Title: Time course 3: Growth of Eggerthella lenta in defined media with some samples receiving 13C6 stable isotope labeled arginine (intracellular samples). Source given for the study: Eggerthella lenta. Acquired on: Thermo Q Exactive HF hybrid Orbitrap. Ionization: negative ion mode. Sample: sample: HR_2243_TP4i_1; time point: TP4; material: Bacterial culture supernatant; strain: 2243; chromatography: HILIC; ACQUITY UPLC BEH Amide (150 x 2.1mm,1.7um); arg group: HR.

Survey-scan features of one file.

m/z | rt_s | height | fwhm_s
258.9160 | 455 | 7.0e4 | 16
353.8965 | 455 | 4.1e4 | 11
260.9165 | 455 | 3.3e4 | 13
119.9470 | 455 | 2.9e4 | 13
328.9042 | 455 | 2.6e4 | 6
208.9348 | 455 | 2.2e4 | 3
375.8785 | 455 | 2.0e4 | 13
132.0303 | 455 | 1.8e4 | 41
257.9139 | 455 | 1.7e4 | 4
421.8844 | 455 | 1.5e4 | 9
184.9160 | 455 | 7.5e4 | 19
102.9569 | 455 | 6.5e4 | 13
272.8835 | 455 | 5.0e4 | 3
252.9038 | 455 | 3.1e4 | 6
98.9721 | 455 | 2.3e4 | 15
197.9632 | 455 | 2.2e4 | 4
104.9538 | 455 | 2.0e4 | 15
232.9446 | 455 | 1.5e4 | 9
172.9580 | 456 | 1.1e5 | 4
326.9036 | 456 | 7.0e4 | 5
218.9636 | 456 | 5.2e4 | 4
238.9319 | 456 | 2.7e4 | 3
306.9194 | 456 | 2.5e4 | 4
332.9224 | 456 | 2.2e4 | 4
371.9016 | 456 | 2.1e4 | 10
264.9347 | 456 | 2.0e4 | 4
322.9141 | 456 | 1.3e4 | 4
100.9305 | 457 | 2.8e4 | 8
320.8911 | 457 | 2.6e4 | 5
83.9308 | 457 | 1.9e4 | 14
400.9095 | 457 | 1.9e4 | 4
128.0097 | 457 | 1.7e4 | 18
396.8920 | 457 | 1.7e4 | 8
442.8945 | 457 | 1.4e4 | 4
115.8981 | 458 | 1.6e5 | 12
316.0416 | 458 | 4.3e4 | 3
248.0543 | 458 | 4.3e4 | 3
116.9961 | 458 | 2.5e4 | 9
384.0296 | 458 | 2.1e4 | 3
452.0168 | 458 | 1.7e4 | 3
468.8973 | 458 | 1.7e4 | 4
278.0260 | 458 | 1.6e4 | 4
101.9372 | 458 | 1.4e4 | 12
439.8890 | 458 | 1.3e4 | 13
112.9993 | 458 | 3.5e4 | 46
144.9356 | 458 | 1.5e4 | 10
520.0040 | 458 | 1.4e4 | 6
723.9660 | 459 | 1.3e4 | 3
144.9542 | 460 | 6.6e4 | 4
90.9881 | 460 | 4.2e4 | 17
690.8798 | 460 | 3.8e4 | 4
725.3746 | 460 | 1.8e4 | 4
130.0509 | 460 | 1.6e5 | 4
115.9432 | 460 | 1.2e5 | 6
792.8615 | 460 | 7.7e4 | 5
860.8489 | 460 | 3.8e4 | 4
478.8486 | 460 | 1.3e4 | 12
656.8862 | 461 | 1.9e5 | 6
724.8738 | 461 | 1.2e5 | 6
100.9524 | 461 | 9.3e4 | 4
188.0565 | 461 | 7.4e4 | 11
73.0295 | 461 | 6.2e4 | 16
172.0072 | 461 | 4.5e4 | 7
758.8675 | 461 | 3.2e4 | 4
117.0422 | 461 | 2.8e4 | 5
826.8552 | 461 | 2.3e4 | 3
128.0616 | 461 | 1.9e4 | 5
622.8927 | 461 | 1.9e4 | 5
84.9908 | 461 | 1.5e4 | 6
113.0086 | 462 | 1.2e5 | 6
112.9644 | 462 | 9.1e4 | 6
115.8991 | 462 | 8.5e4 | 4
215.9969 | 462 | 7.8e4 | 6
144.9558 | 462 | 6.9e4 | 5
100.9161 | 462 | 5.3e4 | 3
144.8932 | 462 | 4.8e4 | 3
95.9762 | 462 | 2.2e4 | 36
260.9943 | 462 | 1.7e4 | 7
250.9651 | 462 | 1.5e4 | 8
189.0598 | 463 | 3.5e4 | 11
378.0734 | 463 | 1.7e4 | 3
289.9572 | 463 | 1.6e4 | 6
287.9563 | 463 | 1.6e4 | 6
173.9679 | 463 | 1.6e4 | 9
536.8850 | 463 | 1.4e4 | 9
332.0681 | 463 | 1.3e4 | 3
192.8905 | 463 | 1.3e4 | 15
468.8975 | 463 | 1.3e4 | 6
130.0510 | 464 | 1.6e5 | 9
198.9943 | 464 | 4.5e4 | 5
181.0719 | 464 | 4.3e4 | 4
114.0561 | 464 | 4.1e4 | 7
376.0577 | 464 | 2.2e4 | 3
119.0728 | 464 | 2.0e4 | 7
222.1192 | 464 | 2.0e4 | 11
184.0592 | 464 | 1.7e4 | 7
330.0524 | 464 | 1.5e4 | 3
147.9470 | 464 | 1.5e4 | 14
379.0588 | 464 | 1.4e4 | 3
286.9576 | 464 | 1.4e4 | 3
